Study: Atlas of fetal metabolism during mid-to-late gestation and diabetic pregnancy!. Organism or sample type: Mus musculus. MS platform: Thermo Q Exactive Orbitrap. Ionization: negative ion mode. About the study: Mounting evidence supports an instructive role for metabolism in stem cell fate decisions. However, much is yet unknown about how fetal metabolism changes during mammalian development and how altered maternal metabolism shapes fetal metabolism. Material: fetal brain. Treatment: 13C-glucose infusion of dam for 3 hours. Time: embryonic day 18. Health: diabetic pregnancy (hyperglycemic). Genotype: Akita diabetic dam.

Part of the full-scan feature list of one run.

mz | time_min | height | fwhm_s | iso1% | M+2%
166.0600 | 24.59 | 1.3e4 | 25 | - | -
182.8983 | 24.72 | 1.1e5 | 51 | - | -
301.9307 | 24.72 | 1.9e4 | 190 | - | -
185.0279 | 24.77 | 4.0e4 | 29 | - | -
95.0042 | 24.77 | 2.6e4 | 94 | - | -
183.0289 | 24.84 | 1.2e5 | 90 | - | -
346.9339 | 24.84 | 1.4e4 | 104 | - | -
260.9173 | 24.90 | 1.8e4 | 144 | - | -
182.9896 | 24.96 | 9.7e4 | 47 | - | -
184.9879 | 24.96 | 3.6e4 | 69 | - | -
167.0524 | 24.96 | 1.7e4 | 51 | - | -
182.8975 | 25.13 | 1.4e5 | 25 | - | -
182.9547 | 25.13 | 1.1e5 | 101 | - | -
184.8938 | 25.13 | 4.4e4 | 47 | - | -
165.9959 | 25.13 | 2.4e4 | 94 | - | -
183.0308 | 25.20 | 7.0e4 | 22 | - | -
166.0602 | 25.32 | 1.8e4 | 43 | - | -
424.9113 | 25.32 | 1.5e4 | 130 | - | -
109.0028 | 25.32 | 1.5e4 | 43 | - | -
182.9559 | 25.38 | 1.0e5 | 25 | - | -
94.9915 | 25.43 | 4.2e4 | 29 | - | -
87.0437 | 25.50 | 1.3e5 | 36 | 6 | -
182.8966 | 25.62 | 1.2e5 | 14 | - | -
166.0602 | 25.68 | 1.7e4 | 22 | - | -
184.9366 | 25.74 | 2.9e4 | 82 | - | -
182.9818 | 25.80 | 2.6e4 | 72 | - | -
182.9553 | 25.86 | 1.1e5 | 144 | - | -
184.9513 | 25.86 | 3.5e4 | 275 | - | -
167.0524 | 25.86 | 2.0e4 | 61 | - | -
166.0456 | 25.86 | 1.6e4 | 140 | - | -
182.9354 | 25.91 | 1.2e5 | 28 | - | -
184.9322 | 25.91 | 3.7e4 | 67 | - | -
166.0296 | 25.91 | 2.2e4 | 82 | - | -
94.9691 | 25.91 | 1.8e4 | 71 | - | -
94.9915 | 25.97 | 3.4e4 | 67 | - | -
182.8954 | 26.03 | 6.8e4 | 14 | - | -
182.9907 | 26.09 | 1.0e5 | 25 | - | -
182.9373 | 26.09 | 9.3e4 | 18 | - | -
182.9956 | 26.09 | 3.7e4 | 126 | - | -
166.0774 | 26.09 | 2.0e4 | 25 | - | -
166.0603 | 26.21 | 1.6e4 | 35 | - | -
182.9788 | 26.27 | 3.4e4 | 82 | - | -
182.9983 | 26.33 | 3.3e4 | 57 | - | -
182.9877 | 26.39 | 9.8e4 | 25 | - | -
182.9935 | 26.39 | 2.1e4 | 21 | - | -
184.9861 | 26.44 | 3.6e4 | 25 | - | -
166.0754 | 26.44 | 2.0e4 | 25 | - | -
169.0858 | 26.50 | 1.6e4 | 39 | - | -
166.1112 | 26.50 | 1.5e4 | 46 | - | -
182.8957 | 26.57 | 1.0e5 | 21 | - | -
183.0268 | 26.57 | 9.2e4 | 53 | - | -
184.9519 | 26.62 | 3.6e4 | 96 | - | -
167.0524 | 26.62 | 1.8e4 | 53 | - | -
185.0252 | 26.74 | 4.0e4 | 50 | - | -
182.9299 | 26.80 | 5.1e4 | 74 | - | -
166.0305 | 26.92 | 2.5e4 | 53 | - | -
184.9518 | 26.98 | 3.5e4 | 98 | - | -
182.9910 | 27.03 | 1.0e5 | 42 | - | -
185.0267 | 27.03 | 4.0e4 | 56 | - | -
184.9886 | 27.03 | 3.6e4 | 46 | - | -
167.0522 | 27.09 | 1.8e4 | 14 | - | -
182.9367 | 27.15 | 1.3e5 | 49 | - | -
184.9666 | 27.15 | 8.4e4 | 246 | - | -
184.9856 | 27.21 | 3.6e4 | 10 | - | -
184.9299 | 27.21 | 2.7e4 | 28 | - | -
166.0746 | 27.21 | 2.2e4 | 17 | - | -
94.9915 | 27.26 | 2.7e4 | 52 | - | -
167.0522 | 27.26 | 1.8e4 | 14 | - | -
183.0265 | 27.50 | 6.5e4 | 21 | - | -
166.0298 | 27.61 | 2.2e4 | 21 | - | -
166.0462 | 27.61 | 1.7e4 | 49 | - | -
